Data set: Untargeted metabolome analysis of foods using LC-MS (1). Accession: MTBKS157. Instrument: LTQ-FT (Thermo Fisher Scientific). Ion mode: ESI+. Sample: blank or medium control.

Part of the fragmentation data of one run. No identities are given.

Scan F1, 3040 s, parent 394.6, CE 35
-----
257.4, 79
337.5, 66
349.1, 26
358.3, 43
365.2, 100
376.0, 58
377.6, 16
-----

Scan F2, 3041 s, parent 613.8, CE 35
-----
304.5, 8
445.3, 14
561.3, 12
573.2, 6
577.8, 37
603.7, 100
-----

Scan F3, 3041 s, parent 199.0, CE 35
-----
79.1, 21
82.2, 12
83.1, 18
84.1, 18
88.0, 16
94.9, 26
97.1, 25
100.0, 42
105.1, 9
109.1, 12
120.9, 34
128.2, 31
137.0, 11
139.4, 20
155.0, 29
157.9, 100
163.0, 17
181.2, 90
-----

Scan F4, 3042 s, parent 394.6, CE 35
-----
148.9, 39
170.2, 39
345.3, 19
349.1, 84
353.7, 48
358.9, 100
362.3, 46
376.2, 41
377.5, 77
-----

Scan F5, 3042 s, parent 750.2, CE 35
-----
570.5, 100
-----

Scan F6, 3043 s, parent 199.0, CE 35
-----
66.9, 20
83.0, 41
85.2, 19
92.9, 15
97.1, 37
100.0, 23
102.0, 21
120.8, 11
121.9, 14
122.9, 20
126.9, 10
136.9, 38
139.0, 37
157.9, 100
162.8, 25
169.0, 47
171.2, 20
181.4, 97
-----

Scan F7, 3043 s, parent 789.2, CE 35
-----
329.6, 98
408.8, 18
426.4, 22
603.8, 100
-----

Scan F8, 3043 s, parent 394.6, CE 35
-----
200.3, 12
251.1, 7
273.9, 48
282.3, 11
291.4, 36
293.3, 26
307.5, 14
309.1, 15
313.1, 9
326.1, 9
331.2, 12
333.5, 7
341.3, 11
358.5, 9
376.3, 92
377.2, 100
-----

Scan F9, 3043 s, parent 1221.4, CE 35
-----
554.0, 21
667.0, 32
858.0, 14
870.2, 27
977.8, 25
978.4, 9
979.1, 10
990.1, 16
1090.1, 100
1202.7, 19
1221.3, 22
-----

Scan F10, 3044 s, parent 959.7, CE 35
-----
571.0, 90
634.4, 91
647.4, 100
-----

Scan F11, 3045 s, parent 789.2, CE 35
-----
229.7, 14
348.1, 7
482.4, 11
508.0, 9
603.9, 6
718.9, 12
769.5, 100
770.7, 6
780.1, 17
-----

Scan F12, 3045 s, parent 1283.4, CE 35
-----
764.2, 100
1034.9, 15
-----

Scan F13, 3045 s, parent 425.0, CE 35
-----
138.8, 94
239.1, 79
253.4, 47
267.8, 72
270.8, 66
298.9, 53
337.4, 69
362.3, 100
406.6, 74
407.3, 35
-----

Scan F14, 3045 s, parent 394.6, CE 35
-----
98.7, 18
272.6, 40
310.8, 32
339.0, 45
340.0, 54
341.1, 21
354.1, 55
359.2, 70
362.1, 23
363.2, 39
375.6, 100
-----

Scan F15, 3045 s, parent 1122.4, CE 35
-----
531.9, 19
566.2, 5
766.5, 35
778.1, 24
879.3, 12
889.7, 28
990.2, 100
991.1, 21
1027.7, 12
1075.4, 11
1078.5, 5
-----

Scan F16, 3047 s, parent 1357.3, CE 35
-----
878.6, 100
1265.9, 19
-----

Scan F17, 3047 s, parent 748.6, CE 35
-----
446.6, 57
570.9, 100
-----

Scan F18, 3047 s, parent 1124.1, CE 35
-----
313.8, 100
866.8, 19
-----

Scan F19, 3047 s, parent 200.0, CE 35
-----
71.0, 9
98.6, 4
121.0, 3
124.1, 5
136.0, 2
143.3, 4
158.9, 100
164.3, 3
169.0, 3
182.1, 11
-----

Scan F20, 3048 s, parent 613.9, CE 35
-----
156.1, 33
181.0, 5
185.3, 24
355.3, 10
375.3, 17
385.1, 32
551.3, 5
569.0, 26
595.5, 100
602.2, 21
-----

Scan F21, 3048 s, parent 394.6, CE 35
-----
147.9, 13
202.9, 17
207.4, 46
222.1, 20
265.1, 10
280.3, 20
291.4, 26
293.2, 7
315.4, 28
329.4, 11
345.6, 50
353.1, 38
362.9, 60
375.7, 15
377.1, 100
-----

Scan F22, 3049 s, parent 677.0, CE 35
-----
218.4, 90
396.8, 48
519.7, 100
568.9, 84
640.6, 93
646.4, 30
-----

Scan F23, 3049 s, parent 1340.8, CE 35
-----
412.4, 26
917.0, 100
1036.8, 13
1300.0, 20
1322.7, 63
-----

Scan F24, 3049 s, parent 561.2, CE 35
-----
367.9, 58
468.5, 30
479.6, 48
493.1, 100
524.4, 37
531.0, 21
543.1, 43
-----

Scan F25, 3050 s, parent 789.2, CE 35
-----
256.5, 44
308.8, 22
505.0, 100
509.3, 61
603.3, 55
701.1, 22
728.8, 23
-----

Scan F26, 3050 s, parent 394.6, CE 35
-----
151.0, 41
179.0, 32
213.0, 42
281.4, 90
304.9, 68
345.1, 98
358.0, 48
362.5, 43
366.3, 34
371.0, 21
377.4, 56
385.1, 100
-----

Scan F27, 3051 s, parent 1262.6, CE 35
-----
349.7, 100
434.9, 21
663.6, 13
687.9, 38
729.3, 74
958.7, 18
-----

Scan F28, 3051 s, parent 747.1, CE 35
-----
646.9, 100
667.6, 64
-----

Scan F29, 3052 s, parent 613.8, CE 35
-----
265.3, 29
395.6, 35
488.9, 100
-----

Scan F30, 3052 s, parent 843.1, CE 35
-----
528.7, 8
747.2, 100
-----

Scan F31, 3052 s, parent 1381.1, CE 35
-----
1079.0, 100
1163.9, 93
-----

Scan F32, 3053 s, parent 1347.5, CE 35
-----
740.9, 100
-----

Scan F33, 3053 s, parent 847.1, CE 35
-----
357.6, 55
800.8, 100
817.4, 39
828.7, 68
-----

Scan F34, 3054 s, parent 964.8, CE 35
-----
435.6, 100
711.0, 88
744.5, 43
946.3, 58
-----

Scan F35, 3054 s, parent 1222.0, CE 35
-----
349.2, 32
545.6, 7
845.9, 6
970.0, 19
978.2, 17
990.3, 11
1090.1, 100
1222.1, 54
-----

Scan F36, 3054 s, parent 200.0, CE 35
-----
82.9, 9
106.0, 5
108.1, 4
115.1, 7
125.2, 4
130.1, 6
158.9, 100
182.1, 14
-----

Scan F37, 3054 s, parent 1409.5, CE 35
-----
445.1, 100
1314.4, 37
-----

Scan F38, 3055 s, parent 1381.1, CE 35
-----
851.4, 68
1236.8, 100
1241.2, 65
-----

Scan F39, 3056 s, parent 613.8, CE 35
-----
199.9, 39
473.2, 57
515.2, 60
547.8, 28
569.7, 100
-----

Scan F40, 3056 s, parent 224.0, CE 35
-----
178.2, 3
180.0, 7
182.9, 100
200.7, 3
207.0, 45
-----

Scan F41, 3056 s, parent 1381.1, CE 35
-----
630.4, 51
992.9, 53
1114.9, 100
1275.4, 28
1331.2, 21
1332.5, 32
-----

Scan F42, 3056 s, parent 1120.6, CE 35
-----
689.9, 23
1030.5, 100
-----

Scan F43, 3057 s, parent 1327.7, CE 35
-----
458.6, 100
532.6, 71
996.6, 49
1009.0, 26
1257.0, 90
-----

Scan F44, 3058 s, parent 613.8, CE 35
-----
529.0, 100
594.8, 86
-----

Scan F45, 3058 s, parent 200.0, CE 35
-----
96.1, 4
157.0, 6
157.9, 6
158.8, 100
176.3, 5
187.7, 4
190.0, 4
-----

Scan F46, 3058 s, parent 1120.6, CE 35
-----
300.4, 59
657.6, 42
990.3, 100
-----

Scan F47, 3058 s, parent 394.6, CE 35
-----
110.9, 27
222.9, 21
227.1, 12
252.2, 38
290.2, 52
293.1, 33
333.6, 45
349.1, 57
358.3, 48
367.2, 100
369.2, 22
369.8, 60
376.0, 21
377.4, 59
-----

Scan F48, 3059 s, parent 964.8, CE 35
-----
298.5, 100
-----

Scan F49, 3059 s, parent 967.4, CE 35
-----
602.7, 16
770.0, 46
835.5, 18
936.7, 100
-----

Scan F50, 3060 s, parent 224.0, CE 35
-----
141.9, 4
165.1, 2
178.2, 4
183.0, 100
201.0, 5
204.9, 8
207.1, 23
-----

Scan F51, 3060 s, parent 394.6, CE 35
-----
137.1, 38
170.8, 22
309.1, 48
311.2, 27
324.8, 93
341.1, 36
353.2, 51
357.6, 71
359.1, 12
376.0, 100
377.5, 93
382.5, 76
-----

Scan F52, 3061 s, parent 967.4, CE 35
-----
867.2, 100
-----

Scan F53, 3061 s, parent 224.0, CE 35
-----
178.0, 6
182.9, 100
200.9, 6
207.2, 24
-----

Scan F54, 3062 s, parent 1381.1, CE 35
-----
450.9, 18
983.1, 100
1063.1, 89
1128.0, 30
-----

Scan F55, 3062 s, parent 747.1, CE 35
-----
396.3, 15
728.5, 100
746.9, 79
-----

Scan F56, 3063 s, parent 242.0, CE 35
-----
93.6, 19
104.9, 10
163.8, 28
167.2, 47
196.5, 57
200.0, 10
200.8, 100
213.9, 28
223.5, 41
-----

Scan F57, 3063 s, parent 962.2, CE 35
-----
651.3, 80
943.7, 100
-----

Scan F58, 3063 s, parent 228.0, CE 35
-----
116.0, 4
132.3, 22
144.9, 18
186.8, 100
211.1, 10
-----

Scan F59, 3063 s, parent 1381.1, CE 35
-----
946.3, 100
-----

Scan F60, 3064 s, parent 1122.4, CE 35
-----
546.0, 100
682.8, 74
-----

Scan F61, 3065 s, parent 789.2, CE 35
-----
495.6, 100
603.4, 52
-----

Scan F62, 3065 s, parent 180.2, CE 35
-----
139.0, 14
163.0, 100
-----

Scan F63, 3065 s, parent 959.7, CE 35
-----
764.3, 100
-----

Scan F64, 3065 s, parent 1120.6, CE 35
-----
371.5, 100
-----

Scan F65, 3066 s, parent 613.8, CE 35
-----
311.3, 100
474.1, 29
570.9, 35
577.5, 55
595.2, 22
-----

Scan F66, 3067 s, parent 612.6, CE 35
-----
330.2, 10
566.6, 24
594.6, 100
-----

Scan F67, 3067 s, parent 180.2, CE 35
-----
137.8, 29
162.9, 100
-----

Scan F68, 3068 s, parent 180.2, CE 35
-----
87.7, 15
163.0, 100
-----

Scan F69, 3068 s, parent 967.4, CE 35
-----
766.2, 100
-----

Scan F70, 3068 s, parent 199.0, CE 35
-----
82.9, 63
85.2, 19
85.9, 28
93.2, 10
97.0, 73
100.0, 45
107.1, 25
122.2, 8
124.9, 7
128.2, 29
129.1, 46
131.2, 27
153.0, 9
157.9, 100
162.9, 24
171.3, 28
181.1, 56
-----

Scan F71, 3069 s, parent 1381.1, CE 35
-----
824.7, 100
-----

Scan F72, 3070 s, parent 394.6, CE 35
-----
122.9, 52
127.1, 70
199.4, 100
345.1, 66
352.7, 43
357.1, 55
360.0, 95
377.3, 30
-----

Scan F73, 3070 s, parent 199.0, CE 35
-----
84.1, 19
93.0, 28
97.2, 21
99.9, 14
100.9, 21
107.0, 23
111.0, 24
114.2, 30
121.0, 75
121.9, 14
125.0, 34
125.8, 65
139.2, 48
142.0, 15
153.2, 24
158.0, 100
162.9, 12
181.2, 24
-----

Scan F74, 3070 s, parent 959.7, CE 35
-----
909.9, 37
934.9, 100
-----
